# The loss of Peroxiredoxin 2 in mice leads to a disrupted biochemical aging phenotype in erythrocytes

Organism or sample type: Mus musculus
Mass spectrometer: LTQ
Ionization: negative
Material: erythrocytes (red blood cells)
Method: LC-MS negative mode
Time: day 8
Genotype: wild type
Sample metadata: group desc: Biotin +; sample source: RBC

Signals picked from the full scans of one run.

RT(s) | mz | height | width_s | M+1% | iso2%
314 | 569.1 | 1.5e4 | 1 | 26 | -
315 | 269.3 | 3.8e4 | 3 | 28 | -
315 | 329.4 | 1.5e4 | 7 | - | -
315 | 456.7 | 8.0e5 | 2 | 9 | 4
315 | 412.9 | 1.3e5 | 2 | 23 | 7
315 | 455.6 | 1.1e5 | 2 | - | -
315 | 444.2 | 4.6e4 | 2 | - | -
315 | 473.5 | 2.1e4 | 3 | - | -
315 | 488.0 | 1.9e4 | 3 | - | -
315 | 289.2 | 1.4e4 | 2 | - | -
315 | 262.1 | 1.4e4 | 2 | - | -
316 | 395.4 | 3.4e4 | 3 | 38 | -
316 | 474.7 | 2.0e4 | 2 | - | -
316 | 453.3 | 1.5e4 | 2 | - | -
316 | 358.7 | 1.5e4 | 5 | - | -
316 | 297.3 | 7.0e4 | 3 | 25 | -
316 | 265.2 | 3.2e4 | 2 | - | -
316 | 418.9 | 2.6e4 | 2 | - | -
316 | 397.3 | 2.2e4 | 2 | - | -
316 | 357.0 | 1.9e4 | 2 | - | -
316 | 326.6 | 1.8e4 | 2 | - | -
316 | 225.3 | 4.7e4 | 2 | - | -
316 | 250.4 | 3.2e4 | 2 | - | -
316 | 296.4 | 2.3e4 | 3 | - | -
316 | 295.3 | 1.5e4 | 4 | - | -
317 | 238.4 | 1.7e4 | 4 | - | -
317 | 855.3 | 6.0e4 | 2 | 30 | 16
317 | 113.1 | 2.5e4 | 23 | - | -
317 | 257.2 | 2.2e4 | 2 | - | -
317 | 507.2 | 2.0e4 | 2 | - | -
317 | 532.2 | 2.0e4 | 2 | 49 | -
317 | 423.1 | 1.7e4 | 2 | - | -
317 | 790.4 | 1.7e4 | 3 | - | -
317 | 362.4 | 1.7e4 | 3 | - | -
317 | 286.2 | 1.5e4 | 3 | - | -
317 | 261.3 | 1.4e4 | 2 | - | -
317 | 818.3 | 1.4e4 | 1 | - | -
318 | 213.2 | 4.2e7 | 2 | 13 | 1
318 | 426.9 | 3.6e6 | 2 | 26 | 5
318 | 426.0 | 6.4e5 | 2 | - | -
